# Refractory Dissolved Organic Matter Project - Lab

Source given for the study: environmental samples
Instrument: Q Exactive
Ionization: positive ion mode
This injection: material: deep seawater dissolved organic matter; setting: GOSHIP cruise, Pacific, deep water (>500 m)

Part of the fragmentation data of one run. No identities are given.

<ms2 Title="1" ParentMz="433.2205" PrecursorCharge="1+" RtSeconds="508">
<peak_mz>295.167 313.145 313.180 323.165 327.159 327.196 337.177 341.176 355.191 359.189 373.206 383.188 401.196 415.210</peak_mz>
<I>0.499 0.529 0.481 0.629 0.465 0.578 0.510 0.867 1.000 0.478 0.803 0.486 0.781 0.745</I>
</ms2>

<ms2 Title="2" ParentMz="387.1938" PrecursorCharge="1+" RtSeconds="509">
<peak_mz>175.015 231.078 275.067 331.130</peak_mz>
<I>0.149 0.080 0.108 1.000</I>
</ms2>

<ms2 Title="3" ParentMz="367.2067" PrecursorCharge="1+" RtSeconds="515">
<peak_mz>229.123 279.138 285.149 293.117 293.156 307.133 307.169 321.150 321.186 321.241 339.161 339.196 349.176 367.207</peak_mz>
<I>0.006 0.010 0.005 0.006 0.008 0.019 0.014 0.005 0.013 0.021 0.006 0.008 0.009 1.000</I>
</ms2>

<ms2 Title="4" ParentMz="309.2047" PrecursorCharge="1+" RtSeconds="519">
<peak_mz>165.090 221.131 249.129 249.163 263.143 267.138 277.215 281.154 281.189 291.135 291.196 309.202</peak_mz>
<I>0.015 0.014 0.034 0.014 0.020 0.017 0.025 0.021 0.014 0.017 0.023 1.000</I>
</ms2>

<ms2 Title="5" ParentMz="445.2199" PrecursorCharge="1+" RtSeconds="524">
<peak_mz>293.153 307.170 311.165 325.180 339.195 349.180 353.175 357.241 367.190 371.187 385.203 413.194 427.211 445.225</peak_mz>
<I>0.044 0.039 0.045 0.041 0.040 0.038 0.062 0.039 0.077 0.054 0.064 0.069 0.043 1.000</I>
</ms2>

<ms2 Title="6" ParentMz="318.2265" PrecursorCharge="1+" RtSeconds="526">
<peak_mz>87.069 98.932 103.918 153.076 196.026 244.107 244.141 258.120 258.157 272.171 286.114 286.148 286.182 300.167</peak_mz>
<I>0.263 0.270 0.278 0.269 0.403 0.379 0.410 0.701 1.000 0.535 0.383 0.985 0.420 0.514</I>
</ms2>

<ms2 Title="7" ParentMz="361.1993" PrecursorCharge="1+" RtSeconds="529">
<peak_mz>241.122 255.137 269.152 283.132 283.168 287.124 287.163 301.145 301.181 311.163 315.197 329.176 343.192 361.200</peak_mz>
<I>0.033 0.046 0.065 0.038 0.073 0.033 0.043 0.061 0.099 0.040 0.042 0.102 0.059 1.000</I>
</ms2>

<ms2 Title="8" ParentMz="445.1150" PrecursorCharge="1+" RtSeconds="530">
<peak_mz>297.151 311.166 339.198 353.176 367.189 371.186 385.202 395.222 413.197 427.204 427.251 430.090 432.004 445.115</peak_mz>
<I>0.007 0.008 0.007 0.009 0.012 0.010 0.015 0.008 0.012 0.011 0.008 0.010 0.007 1.000</I>
</ms2>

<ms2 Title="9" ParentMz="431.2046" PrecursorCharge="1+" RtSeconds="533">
<peak_mz>311.164 325.181 339.159 339.196 353.212 371.187 371.224 381.209 385.198 387.215 399.176 399.218 413.235 431.200</peak_mz>
<I>0.026 0.036 0.037 0.036 0.030 0.044 0.033 0.028 0.042 0.026 0.055 0.028 0.048 1.000</I>
</ms2>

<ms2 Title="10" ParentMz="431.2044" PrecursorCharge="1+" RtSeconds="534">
<peak_mz>311.164 339.159 339.195 353.173 353.211 371.185 371.221 381.207 385.236 387.214 399.176 399.220 413.234 431.200</peak_mz>
<I>0.030 0.038 0.026 0.041 0.029 0.046 0.037 0.034 0.033 0.033 0.033 0.036 0.038 1.000</I>
</ms2>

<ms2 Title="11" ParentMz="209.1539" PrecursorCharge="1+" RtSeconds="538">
<peak_mz>181.100 209.153</peak_mz>
<I>0.008 1.000</I>
</ms2>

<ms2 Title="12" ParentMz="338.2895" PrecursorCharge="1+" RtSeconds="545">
<peak_mz>278.159</peak_mz>
<I>1.000</I>
</ms2>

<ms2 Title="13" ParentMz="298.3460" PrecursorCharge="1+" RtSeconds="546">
<peak_mz>297.065 297.124 298.077 298.127 298.346 298.370</peak_mz>
<I>0.008 0.008 0.245 0.011 1.000 0.015</I>
</ms2>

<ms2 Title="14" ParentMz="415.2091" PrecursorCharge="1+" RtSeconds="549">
<peak_mz>281.155 323.165 328.168 337.182 341.177 355.192 355.228 365.213 369.245 371.222 383.187 383.225 397.201 415.211</peak_mz>
<I>0.036 0.049 0.033 0.060 0.061 0.079 0.041 0.035 0.037 0.044 0.060 0.037 0.046 1.000</I>
</ms2>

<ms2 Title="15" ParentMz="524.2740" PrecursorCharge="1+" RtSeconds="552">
<peak_mz>142.981 161.131 164.001 165.126 189.126 189.992 191.142 220.133 232.131 318.142 391.014 492.205 503.999 505.252</peak_mz>
<I>0.049 0.137 0.049 0.109 1.000 0.049 0.070 0.076 0.046 0.113 0.048 0.078 0.073 0.048</I>
</ms2>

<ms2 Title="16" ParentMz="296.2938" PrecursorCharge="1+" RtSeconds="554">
<peak_mz>109.100 149.132 150.135 168.100 236.150 278.219 279.233 296.294</peak_mz>
<I>0.008 0.012 0.014 0.007 0.010 0.006 0.006 1.000</I>
</ms2>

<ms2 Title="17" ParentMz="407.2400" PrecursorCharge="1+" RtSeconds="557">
<peak_mz>161.132 241.124 255.139 283.134 297.186 329.213 347.164 347.201 357.208 361.217 363.251 371.184 375.216 407.240</peak_mz>
<I>0.010 0.011 0.010 0.010 0.013 0.012 0.016 0.014 0.010 0.013 0.020 0.011 0.014 1.000</I>
</ms2>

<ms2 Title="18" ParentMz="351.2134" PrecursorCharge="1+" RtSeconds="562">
<peak_mz>107.049 123.080 137.096 249.127 277.158 291.138 291.172 301.179 315.232 319.167 323.202 333.184 333.242 351.214</peak_mz>
<I>0.006 0.006 0.009 0.006 0.006 0.015 0.011 0.006 0.008 0.005 0.008 0.007 0.009 1.000</I>
</ms2>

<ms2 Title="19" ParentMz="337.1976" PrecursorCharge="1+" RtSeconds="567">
<peak_mz>137.095 263.104 263.142 277.158 280.997 291.173 295.167 305.150 305.210 309.145 309.181 319.165 319.225 337.198</peak_mz>
<I>0.006 0.007 0.009 0.016 0.010 0.009 0.011 0.009 0.006 0.006 0.008 0.007 0.010 1.000</I>
</ms2>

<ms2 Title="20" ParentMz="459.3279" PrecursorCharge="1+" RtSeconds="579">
<peak_mz>51.026 51.030 51.032 51.036 133.100 149.095 203.106 257.154 269.153 301.178 381.243 441.261 455.998 459.331</peak_mz>
<I>0.016 0.009 0.016 0.055 0.007 0.009 0.007 0.009 0.007 0.010 0.009 0.011 0.013 1.000</I>
</ms2>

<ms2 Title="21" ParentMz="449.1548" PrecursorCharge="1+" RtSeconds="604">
<peak_mz>133.064 365.088 383.098 403.122 408.131 421.133 426.138 431.316 444.149</peak_mz>
<I>0.135 0.063 0.155 0.249 0.097 1.000 0.825 0.055 0.711</I>
</ms2>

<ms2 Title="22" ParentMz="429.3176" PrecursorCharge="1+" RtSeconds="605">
<peak_mz>67.957 83.109 89.059 106.848 135.081 198.087 231.136 316.045 318.042 361.860 368.258 391.243 397.258 429.319</peak_mz>
<I>0.008 0.008 0.010 0.009 0.010 0.008 0.009 0.025 0.016 0.009 0.010 0.010 0.033 1.000</I>
</ms2>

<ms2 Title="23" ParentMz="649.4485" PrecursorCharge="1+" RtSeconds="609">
<peak_mz>89.059 241.727 269.268 283.223 327.249 336.157 336.195 371.275 389.121 389.163 506.895 596.380 617.330 649.452</peak_mz>
<I>0.024 0.016 0.017 0.085 0.205 0.018 0.020 0.052 0.019 0.018 0.017 0.017 0.028 1.000</I>
</ms2>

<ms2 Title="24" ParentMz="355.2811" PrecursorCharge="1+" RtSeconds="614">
<peak_mz>355.164 355.181 355.193 355.216 355.246 355.283</peak_mz>
<I>0.011 0.007 0.013 0.009 0.584 1.000</I>
</ms2>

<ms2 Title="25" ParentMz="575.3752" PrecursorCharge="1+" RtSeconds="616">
<peak_mz>63.924 63.930 63.934 124.958 180.109 210.075 213.197 225.043 283.223 315.127 327.249 359.150 568.631 575.380</peak_mz>
<I>0.015 0.046 0.017 0.012 0.011 0.121 0.011 0.012 0.024 0.011 0.035 0.011 0.010 1.000</I>
</ms2>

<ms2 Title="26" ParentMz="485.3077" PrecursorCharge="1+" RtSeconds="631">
<peak_mz>53.923 53.927 163.074 181.085 185.027 197.080 207.101 225.111 227.166 283.222 327.249 329.257 371.278 485.308</peak_mz>
<I>0.062 0.046 0.049 0.049 0.023 0.112 0.030 0.076 0.030 0.030 0.042 0.036 0.038 1.000</I>
</ms2>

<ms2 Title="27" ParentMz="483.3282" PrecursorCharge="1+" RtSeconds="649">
<peak_mz>483.204 483.328 483.431 483.453</peak_mz>
<I>0.008 1.000 0.006 0.007</I>
</ms2>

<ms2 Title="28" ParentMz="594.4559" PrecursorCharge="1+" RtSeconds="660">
<peak_mz>229.143 241.197 259.151 327.251 471.693</peak_mz>
<I>1.000 0.046 0.041 0.080 0.044</I>
</ms2>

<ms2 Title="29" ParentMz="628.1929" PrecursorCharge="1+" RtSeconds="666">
<peak_mz>89.059 96.913 106.084 133.085 219.136 235.134 257.825 263.127 274.842 303.092 327.253 424.888 446.843 575.597</peak_mz>
<I>0.853 0.622 0.591 0.866 0.657 0.589 0.593 0.632 0.558 0.600 1.000 0.580 0.549 0.544</I>
</ms2>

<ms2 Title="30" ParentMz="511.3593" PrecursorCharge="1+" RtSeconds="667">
<peak_mz>56.929 511.355</peak_mz>
<I>0.007 1.000</I>
</ms2>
